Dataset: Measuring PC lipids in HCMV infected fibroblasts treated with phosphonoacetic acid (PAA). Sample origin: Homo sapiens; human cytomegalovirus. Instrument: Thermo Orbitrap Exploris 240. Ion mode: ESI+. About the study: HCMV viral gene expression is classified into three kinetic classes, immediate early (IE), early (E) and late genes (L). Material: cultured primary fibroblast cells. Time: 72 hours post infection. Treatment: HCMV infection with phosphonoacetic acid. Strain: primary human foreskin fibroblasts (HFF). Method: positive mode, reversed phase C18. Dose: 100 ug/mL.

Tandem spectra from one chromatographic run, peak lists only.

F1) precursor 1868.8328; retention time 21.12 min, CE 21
1852.497	100
800.494	90
325.650	89
158.814	83
152.100	89

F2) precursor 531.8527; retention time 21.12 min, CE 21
518.448	37
439.686	43
428.693	36
380.926	31
257.169	32
221.034	40
148.109	34
142.123	100
69.069	36

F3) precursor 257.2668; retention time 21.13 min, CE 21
257.267	100
236.982	1
196.005	1
195.013	3
194.009	1
149.949	1
107.880	1

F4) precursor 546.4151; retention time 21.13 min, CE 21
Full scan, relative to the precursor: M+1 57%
474.175	52
265.129	48
234.980	47
175.785	55
156.138	100
69.066	50

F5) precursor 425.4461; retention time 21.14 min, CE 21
383.801	50
365.790	100
80.918	29

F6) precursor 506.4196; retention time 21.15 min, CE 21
352.013	79
157.905	90
102.128	100
93.011	82
61.918	84

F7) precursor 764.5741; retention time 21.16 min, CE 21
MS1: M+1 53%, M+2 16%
764.574	38
663.453	1
607.391	1
102.128	100

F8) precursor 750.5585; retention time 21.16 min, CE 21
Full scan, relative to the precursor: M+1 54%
750.559	56
663.454	1
607.391	1
88.112	100

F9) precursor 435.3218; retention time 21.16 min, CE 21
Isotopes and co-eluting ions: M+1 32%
435.326	100
413.082	46
333.157	47
246.312	44
237.939	41
178.066	44
83.907	41

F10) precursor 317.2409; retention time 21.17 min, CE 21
288.068	9
131.885	10
102.128	100
84.078	9
59.955	10

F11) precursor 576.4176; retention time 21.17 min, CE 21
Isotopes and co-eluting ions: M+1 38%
576.418	29
273.177	12
102.128	43
88.112	100
73.059	12

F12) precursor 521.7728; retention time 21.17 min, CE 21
521.772	98
330.844	100
74.103	18
68.039	20

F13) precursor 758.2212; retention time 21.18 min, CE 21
758.221	100
568.503	3
503.106	8
500.585	3
463.652	3
429.088	12
415.038	14
390.829	3
364.277	3
359.028	10
355.070	12
341.019	5
299.061	31
281.051	13
239.095	5
225.044	5
221.084	6
206.770	3
149.045	8
114.089	3
98.049	4
85.079	3

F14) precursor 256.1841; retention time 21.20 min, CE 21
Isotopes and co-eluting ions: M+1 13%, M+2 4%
256.184	100
194.009	4
125.107	1

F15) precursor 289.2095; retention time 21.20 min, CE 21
272.164	11
235.996	13
143.758	13
88.176	10
88.112	100
86.332	12
63.190	9
57.207	10
52.426	13
51.460	13

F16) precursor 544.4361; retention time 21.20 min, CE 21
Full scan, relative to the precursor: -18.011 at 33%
533.139	50
511.357	49
362.309	59
227.083	100
116.835	48
103.116	49
82.927	43

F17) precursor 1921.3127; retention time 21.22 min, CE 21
1865.165	100
1236.288	90
630.943	94
417.185	80
355.661	85
314.908	87
295.992	89
287.703	86

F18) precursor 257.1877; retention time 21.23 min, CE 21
257.188	100
203.807	1
203.085	4
195.013	3
137.081	1
125.968	1
91.870	1
58.959	1

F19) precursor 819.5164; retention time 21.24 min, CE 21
800.944	56
675.249	59
608.335	48
407.153	53
373.836	54
156.175	100
135.981	66
114.849	51

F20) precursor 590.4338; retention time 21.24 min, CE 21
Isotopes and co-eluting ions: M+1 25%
590.428	34
567.413	18
462.064	15
427.920	19
394.279	15
330.845	26
299.109	16
262.164	17
184.909	16
181.113	16
170.809	15
162.104	17
102.128	100

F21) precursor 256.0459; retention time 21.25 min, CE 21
256.046	100
194.009	63
88.076	9

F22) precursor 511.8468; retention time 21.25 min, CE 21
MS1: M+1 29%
465.842	42
406.791	100
327.201	61
247.807	54
238.194	50
219.007	39
88.112	55

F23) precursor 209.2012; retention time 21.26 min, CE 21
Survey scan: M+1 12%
209.201	100
167.034	1
149.023	4

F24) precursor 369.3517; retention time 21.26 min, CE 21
369.351	100
272.848	44
243.296	39

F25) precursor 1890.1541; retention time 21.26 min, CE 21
929.474	100
894.456	87
291.817	77
261.081	77

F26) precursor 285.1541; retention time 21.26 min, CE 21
285.154	100
243.107	75
241.092	20
222.807	6
201.060	43
199.045	10
184.946	6
159.013	49
116.966	39

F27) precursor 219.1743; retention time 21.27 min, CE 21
219.174	100
177.091	3
52.959	3

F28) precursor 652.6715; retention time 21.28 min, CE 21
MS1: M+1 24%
652.672	52
649.728	9
598.308	11
565.564	11
417.021	11
306.241	9
306.219	8
203.949	9
193.776	9
158.964	11
158.058	9
156.075	9
148.924	9
88.112	100
79.941	9

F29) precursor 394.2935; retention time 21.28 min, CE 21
291.689	37
259.099	36
252.845	36
209.117	100
195.122	39
150.027	73
132.930	36
86.109	39
59.961	43

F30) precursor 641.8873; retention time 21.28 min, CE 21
289.749	82
235.190	74
171.833	72
140.063	75
102.128	80
88.112	100

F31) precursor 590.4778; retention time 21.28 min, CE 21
401.957	18
330.844	30
264.939	14
195.156	14
190.125	14
171.210	14
102.128	100

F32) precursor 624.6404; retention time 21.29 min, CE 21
624.638	47
609.299	8
565.565	19
537.535	14
409.297	7
369.123	8
225.043	9
221.084	9
88.112	100
68.959	10

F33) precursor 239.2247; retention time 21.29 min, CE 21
142.846	7
133.086	8
102.128	100

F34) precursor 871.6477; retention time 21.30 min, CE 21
724.642	14
395.933	14
241.771	15
209.201	100
184.921	12
154.056	13
109.894	15

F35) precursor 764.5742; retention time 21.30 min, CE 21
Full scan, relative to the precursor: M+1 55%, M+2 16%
764.574	36
663.450	2
607.390	1
103.131	1
102.128	100

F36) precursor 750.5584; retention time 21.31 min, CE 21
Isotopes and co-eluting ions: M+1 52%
750.558	61
663.453	2
607.394	1
88.112	100

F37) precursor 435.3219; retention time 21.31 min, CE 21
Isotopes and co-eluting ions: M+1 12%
435.325	100
394.461	27
310.965	24
234.175	23
99.981	20
64.931	23
55.964	24
54.897	26

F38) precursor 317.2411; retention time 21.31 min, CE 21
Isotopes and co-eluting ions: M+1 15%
286.882	9
209.022	9
207.101	8
120.101	9
115.857	7
102.128	100
88.006	8
87.088	8
62.921	8

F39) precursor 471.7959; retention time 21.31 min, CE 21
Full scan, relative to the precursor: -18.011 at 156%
447.323	88
347.726	83
88.112	100
83.977	81
66.980	82

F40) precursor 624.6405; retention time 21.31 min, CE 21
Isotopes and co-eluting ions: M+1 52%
569.319	16
513.254	25
454.650	16
413.268	15
341.182	14
192.939	13
88.112	100

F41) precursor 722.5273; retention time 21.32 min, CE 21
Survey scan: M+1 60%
722.526	100
705.579	3
664.457	3
663.454	34
607.391	34
551.329	23
495.265	12
464.463	3
428.932	3
325.915	2
219.100	2
212.119	3
175.223	2
117.919	3

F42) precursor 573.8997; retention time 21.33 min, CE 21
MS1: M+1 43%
300.841	100
256.636	91
174.415	91
107.007	91
98.926	100
71.381	93
68.610	82
65.242	88
63.529	86

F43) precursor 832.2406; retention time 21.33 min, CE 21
832.240	100
736.492	8
587.619	8
487.588	6
429.090	10
415.038	9
355.071	56
299.063	23
281.051	16
239.095	12
221.085	16
218.907	6
217.104	7
170.190	12
149.045	10
97.077	7

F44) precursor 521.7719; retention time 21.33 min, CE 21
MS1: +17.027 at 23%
521.773	60
445.457	12
394.658	15
330.844	100
102.127	12
100.865	11
87.101	11
73.071	12
57.068	13

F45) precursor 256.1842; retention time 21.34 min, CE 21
256.184	100
194.009	5
157.079	1
125.107	1

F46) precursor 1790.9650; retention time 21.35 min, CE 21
284.272	82
244.606	87
205.192	93
150.324	100

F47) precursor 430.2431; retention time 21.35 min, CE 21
430.243	100
158.964	94
138.862	8
138.816	8
125.943	7
85.913	7
64.978	8
60.081	24

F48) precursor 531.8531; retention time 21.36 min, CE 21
526.480	30
402.483	33
149.064	28
142.123	100
110.017	33
99.913	29
91.912	30

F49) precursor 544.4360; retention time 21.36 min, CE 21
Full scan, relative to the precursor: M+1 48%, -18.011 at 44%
292.251	42
282.067	37
253.072	39
227.084	100
184.905	42

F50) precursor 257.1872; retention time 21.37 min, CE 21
257.188	100
224.865	1
196.005	1
195.012	3
102.087	1
90.859	1

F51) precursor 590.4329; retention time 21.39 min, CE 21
590.431	19
549.848	11
502.512	11
405.682	11
349.207	13
330.844	28
235.127	12
218.944	14
186.211	12
102.128	100

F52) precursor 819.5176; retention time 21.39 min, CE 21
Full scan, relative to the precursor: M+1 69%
740.494	55
710.435	55
237.140	50
158.964	72
156.174	100
120.055	53
96.125	56

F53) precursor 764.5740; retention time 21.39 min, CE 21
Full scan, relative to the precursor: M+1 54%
617.426	12
569.063	13
525.458	11
256.782	14
248.956	15
215.130	13
178.781	12
155.133	13
103.131	30
102.128	100
95.009	13
86.890	12

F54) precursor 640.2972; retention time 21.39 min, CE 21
486.305	16
460.029	18
260.887	19
233.737	16
191.895	14
162.902	14
162.153	15
118.126	15
102.128	100

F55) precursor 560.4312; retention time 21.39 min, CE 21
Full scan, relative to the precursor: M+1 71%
387.810	53
361.279	48
170.154	100
165.305	45
132.597	41
128.617	53
101.434	44
82.606	59
73.584	46
64.625	45
61.530	40

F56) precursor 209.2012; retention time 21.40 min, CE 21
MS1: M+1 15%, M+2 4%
209.201	100
149.023	4

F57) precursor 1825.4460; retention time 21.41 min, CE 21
1576.142	100
1293.760	100
1202.214	86
1020.776	96
709.679	94
433.456	98

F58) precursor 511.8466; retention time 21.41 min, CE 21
502.100	73
396.337	62
389.172	54
327.201	88
133.086	100
132.060	67
123.847	48
117.047	50
67.025	53

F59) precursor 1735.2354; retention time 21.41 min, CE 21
988.456	100
585.803	89
438.896	94
363.677	93
269.036	86
243.855	99
227.776	90
202.557	91
177.240	94
165.775	85

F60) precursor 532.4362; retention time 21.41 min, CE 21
464.983	27
445.543	29
416.939	28
142.123	100
131.162	28
106.115	28

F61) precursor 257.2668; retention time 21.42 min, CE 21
257.267	100
196.005	2
195.012	3
194.009	2
126.111	1
125.108	1
93.029	1

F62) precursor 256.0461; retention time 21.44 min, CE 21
256.046	100
194.009	60
125.107	9

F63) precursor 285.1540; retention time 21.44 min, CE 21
285.154	100
259.987	8
243.107	86
241.092	25
212.776	7
201.060	49
201.049	10
199.046	9
195.071	7
159.013	51
126.037	7
123.118	8
116.966	51
113.889	7
108.058	8
90.977	8
